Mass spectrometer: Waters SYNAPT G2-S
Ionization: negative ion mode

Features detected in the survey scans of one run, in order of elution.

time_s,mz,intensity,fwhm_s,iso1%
575,499.182,1.9e2,23,-
575,323.035,1.9e2,58,-
575,251.004,1.8e2,87,-
575,285.029,1.8e2,58,-
575,469.113,1.6e2,49,-
575,351.016,1.6e2,43,-
578,737.212,3.6e2,131,-
578,962.304,3.5e2,23,-
578,431.028,2.8e2,90,-
578,150.985,2.1e2,151,-
578,323.007,2.0e2,52,-
578,212.833,1.5e2,37,-
583,261.979,3.5e2,296,-
583,356.038,3.4e2,29,-
586,195.991,2.4e2,35,-
589,424.024,2.8e2,98,-
589,612.091,2.3e2,282,-
589,571.140,2.1e2,35,-
589,310.033,1.9e2,15,-
589,468.050,1.8e2,53,-
589,198.954,1.8e2,23,-
592,699.243,2.6e2,75,-
592,274.882,2.5e2,15,-
592,365.102,1.8e2,52,-
595,800.207,3.7e2,12,-
595,116.879,3.6e2,43,-
595,381.092,3.2e2,113,-
595,293.106,2.1e2,46,-
595,128.970,2.0e2,49,-
595,381.054,1.9e2,21,-
595,211.057,1.6e2,26,-
598,846.270,4.1e2,12,-
598,351.092,4.0e2,87,-
598,758.293,2.6e2,12,-
598,296.912,2.4e2,79,-
598,114.894,2.2e2,215,-
598,598.292,1.8e2,67,-
598,237.026,1.8e2,38,-
598,432.042,1.7e2,35,-
598,659.162,1.7e2,20,-
598,1032.206,1.6e2,41,-
598,357.036,1.5e2,49,-
598,267.099,1.5e2,34,-
598,263.069,1.4e2,20,-
598,378.018,1.3e2,24,-
601,653.262,2.8e2,145,-
601,385.057,2.1e2,43,-
601,517.201,1.9e2,87,-
601,471.162,1.8e2,58,-
601,336.106,1.5e2,49,-
604,394.032,2.0e2,38,-
604,252.991,2.0e2,67,-
604,186.046,2.0e2,157,-
604,197.083,1.8e2,44,-
604,367.082,1.8e2,32,-
604,277.081,1.6e2,55,-
604,255.067,1.4e2,46,-
604,178.913,1.3e2,29,-
607,790.309,3.0e2,17,-
607,196.949,1.6e2,29,-
607,616.132,1.4e2,17,-
612,126.859,3.6e2,324,-
612,180.949,1.8e2,23,-
612,201.957,1.8e2,32,-
612,283.051,1.6e2,55,-
612,244.995,1.5e2,34,-
612,231.015,1.3e2,34,-
612,316.832,1.3e2,26,-
615,357.031,2.2e2,47,-
615,269.041,2.0e2,29,-
615,830.290,1.7e2,34,-
615,113.885,1.7e2,75,-
615,1018.290,1.4e2,21,-
615,171.040,1.3e2,17,-
618,516.145,1.6e2,52,-
618,440.026,1.6e2,20,-
618,299.043,1.4e2,38,-
621,463.144,2.3e2,49,-
621,263.037,2.1e2,34,-
621,143.935,1.8e2,26,-
621,354.072,1.8e2,29,-
621,84.908,1.8e2,131,-
621,473.141,1.8e2,46,-
621,310.035,1.7e2,29,-
621,367.153,1.4e2,32,-
624,86.954,1.8e2,20,-
624,222.926,1.7e2,55,-
624,260.943,1.6e2,64,-
624,379.077,1.3e2,29,-
624,951.334,1.2e2,29,-
627,292.840,3.0e2,145,-
627,285.139,2.1e2,26,-
627,296.911,1.7e2,38,-
627,281.003,1.2e2,29,-
627,743.280,1.1e2,15,-
630,286.964,2.9e2,81,-
630,223.052,2.5e2,105,-
630,286.040,2.0e2,55,-
630,238.981,2.0e2,41,-
630,639.220,1.7e2,29,-
630,235.840,1.2e2,41,-
633,327.008,2.2e2,102,-
633,251.005,2.1e2,49,-
633,510.128,1.8e2,44,-
633,287.044,1.5e2,32,-
633,295.080,1.3e2,32,-
636,473.115,2.6e2,26,-
636,311.110,2.4e2,183,-
636,114.894,2.2e2,215,-
636,279.132,2.0e2,40,-
636,144.997,1.9e2,76,-
636,365.103,1.8e2,29,-
636,243.108,1.7e2,35,-
636,467.240,1.6e2,32,-
636,229.868,1.5e2,23,-
636,196.956,1.5e2,47,-
636,639.251,1.3e2,26,-
641,135.921,2.9e2,268,-
641,146.931,2.3e2,122,-
641,295.072,2.0e2,38,-
641,351.059,2.0e2,37,-
641,503.137,1.9e2,64,-
641,383.004,1.8e2,17,-
641,354.077,1.7e2,41,-
641,287.119,1.7e2,32,-
641,129.929,1.5e2,67,-
641,209.079,1.4e2,35,-
644,123.995,3.3e2,273,-
644,322.096,2.3e2,177,-
644,378.017,1.9e2,40,-
644,514.137,1.7e2,81,-
644,439.219,1.4e2,17,-
644,453.230,1.2e2,29,-
644,1175.345,1.2e2,41,-
647,481.252,2.4e2,148,-
647,201.039,2.1e2,20,-
647,519.183,2.0e2,148,-
647,354.020,2.0e2,52,-
647,239.006,1.8e2,87,-
647,339.054,1.5e2,29,-
647,274.881,1.3e2,26,-
647,517.010,1.2e2,26,-
650,198.953,2.2e2,169,-
650,215.050,2.1e2,38,-
650,691.285,2.1e2,134,-
650,377.024,1.9e2,70,-
650,349.113,1.9e2,90,-
650,211.057,1.7e2,29,-
650,278.039,1.5e2,26,-
650,290.035,1.4e2,67,-
653,256.948,3.2e2,276,-
653,304.803,2.7e2,212,-
653,287.082,2.6e2,107,-
653,295.048,2.1e2,46,-
653,128.881,2.0e2,113,-
653,236.992,1.7e2,46,-
653,178.972,1.6e2,23,-
653,257.082,1.4e2,34,-
653,492.173,1.3e2,52,-
656,310.817,2.0e2,113,-
656,544.114,1.4e2,44,-
656,178.913,1.4e2,29,-
656,383.178,1.3e2,38,-
659,274.989,2.8e2,165,-
659,328.065,2.6e2,163,-
659,263.070,2.1e2,55,-
659,499.183,2.0e2,113,-
659,840.178,1.2e2,29,-
662,180.924,2.9e2,142,-
662,425.209,2.7e2,110,-
662,357.037,2.0e2,40,-
662,281.039,1.8e2,63,-
662,280.864,1.7e2,20,-
662,161.834,1.7e2,41,-
662,164.835,1.6e2,29,-
662,309.094,1.4e2,41,-
665,229.061,2.2e2,23,-
665,130.945,2.0e2,102,-
665,367.081,1.9e2,32,-
665,668.275,1.9e2,125,-
665,341.018,1.8e2,20,-
665,180.986,1.7e2,69,-
665,250.927,1.6e2,55,-
665,968.312,1.6e2,17,-
665,299.077,1.5e2,17,-
665,267.136,1.4e2,26,-
665,506.153,1.4e2,32,-
665,437.037,1.2e2,32,-
670,86.954,2.4e2,17,-
670,354.090,2.2e2,189,-
670,166.865,2.1e2,165,-
670,199.025,2.1e2,113,-
670,395.118,1.8e2,93,-
670,533.193,1.5e2,37,-
670,180.944,1.5e2,20,-
670,223.903,1.3e2,38,-
670,222.955,1.2e2,26,-
673,381.092,3.2e2,113,-
673,171.040,1.8e2,66,-
673,383.213,1.8e2,108,-
